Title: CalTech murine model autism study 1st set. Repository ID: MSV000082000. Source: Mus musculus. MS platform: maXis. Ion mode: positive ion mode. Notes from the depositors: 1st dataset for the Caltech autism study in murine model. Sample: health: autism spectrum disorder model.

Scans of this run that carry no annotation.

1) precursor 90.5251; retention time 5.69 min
strong (>30%): 88.0230 87.0037 79.0161
medium (5-30%): 89.0202 77.9992

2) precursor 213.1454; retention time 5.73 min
strong (>30%): 213.1452
medium (5-30%): 209.9746 206.1237 198.0397 196.0993 195.1248 194.1295 191.9679 189.0892 172.9533 171.0421 167.0107 155.9725 149.9439 149.1248 143.9952 137.0566 135.1151 131.9324 125.9879
weak (<5%): 167.9799 133.0842

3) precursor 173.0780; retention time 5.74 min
strong (>30%): 173.0771
medium (5-30%): 149.9389 145.0176 136.9897 132.9566 131.9283 130.0618 111.9814 100.0615
weak (<5%): 167.9406 127.0450

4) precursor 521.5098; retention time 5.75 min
strong (>30%): 519.2032 507.4974 498.4910 299.1411
medium (5-30%): 519.7839 519.2773 518.2598 508.0262 504.3203 502.2594 499.4757 498.9898 498.7210 477.6834 475.1675 431.0865 425.1703 422.1155 412.0125 395.4789 392.9977 356.2692 328.1411 301.2155 289.1247 284.1322 263.8848 256.9665 239.1258 227.1568 226.0853 215.9526 200.1021 150.9672 148.0009 83.0546

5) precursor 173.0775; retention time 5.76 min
strong (>30%): 173.0780 131.9305 121.0061
medium (5-30%): 155.9682 155.0386 151.0592 150.0136 149.9560 149.9371 149.0009 147.0272 143.0809 139.0171 132.9508 132.0041 130.9885 85.0828 81.0679

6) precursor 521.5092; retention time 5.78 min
strong (>30%): 498.4958 299.1354
medium (5-30%): 519.1996 517.0183 507.5070 503.2705 502.2651 498.9899 492.7729 491.1104 486.2581 464.0471 451.9904 442.4895 424.9977 423.0058 375.1773 343.0353 325.1786 311.1971 303.1273 299.1080 293.1243 287.1408 269.1242 253.0594 207.0833 175.0838 174.1293 151.1140 150.9579 148.0031 140.0029 130.0524 119.0837 97.0655

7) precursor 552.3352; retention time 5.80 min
strong (>30%): 552.3311 534.2134 526.9962
medium (5-30%): 550.2840 550.2598 550.2183 540.5420 536.2763 536.2380 535.2464 535.2188 534.3180 523.2808 517.3134 516.3187 516.1997 510.2264 470.2759 435.2693 413.2806 408.2267 396.3023 395.2906 377.2862 360.2715 299.1297 295.2067 243.1827 227.8925 221.1278 195.1145 155.0831 143.0868 123.1149 115.9577 102.0554

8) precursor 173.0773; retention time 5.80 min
strong (>30%): 173.0768 149.9375
medium (5-30%): 169.9306 160.9955 159.0750 149.0494 148.9983 143.0810 132.9557 131.9252 126.9803 111.9874 102.9475

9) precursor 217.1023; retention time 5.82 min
strong (>30%): 217.1042
medium (5-30%): 199.1002 195.0143 193.9927 193.0714 191.1328 181.0508 180.9765 177.0693 177.0264 177.0072 176.0233 172.1144 125.1236 116.9844 98.9902
weak (<5%): 175.0934 175.0710 174.9619 158.0072 151.9805 151.9376 136.9299 134.0107 116.0601

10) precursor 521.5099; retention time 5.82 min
strong (>30%): 507.5058 498.4885 300.1374 299.1373
medium (5-30%): 519.2961 519.1993 516.0295 515.0856 510.4904 506.2541 504.2877 501.2707 499.1194 481.6687 480.0126 479.2320 471.3543 422.1365 397.4712 396.0287 395.4792 379.2851 355.0903 350.1561 300.7976 299.1035 283.0975 245.0334 235.1145 225.0983 197.0226 121.0991 117.9605 115.8820 106.0453 86.0977

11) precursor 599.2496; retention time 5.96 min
strong (>30%): 599.2537 582.2460 572.2567 555.2485 554.2427 313.1186 299.1389 297.1200 285.1212
medium (5-30%): 596.4031 581.2424 573.2615 556.2602 543.6223 536.2419 499.3087 498.2871 484.2367 462.2664 404.1734 330.1504 319.2448 303.1291 300.1441 290.1218 269.1351 255.2072 238.1174 227.1447 225.0975 199.1494 184.0691 177.1354 148.0039 136.0802 98.8896

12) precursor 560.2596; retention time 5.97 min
strong (>30%): 560.2628
medium (5-30%): 558.2374 557.2430 542.2557 539.2449 537.6906 524.2389 521.2198 521.1754 238.1058
weak (<5%): 558.1511 557.3667 554.2463 540.2960 540.2432 526.2663 522.2224 507.9946 506.2293 504.2056 503.1971 499.2470 484.1993 352.1282 319.1145 317.0816 300.1425 286.1272 269.0600 216.1411 210.0116 195.0452 185.1306 177.0336 173.9541 126.0533
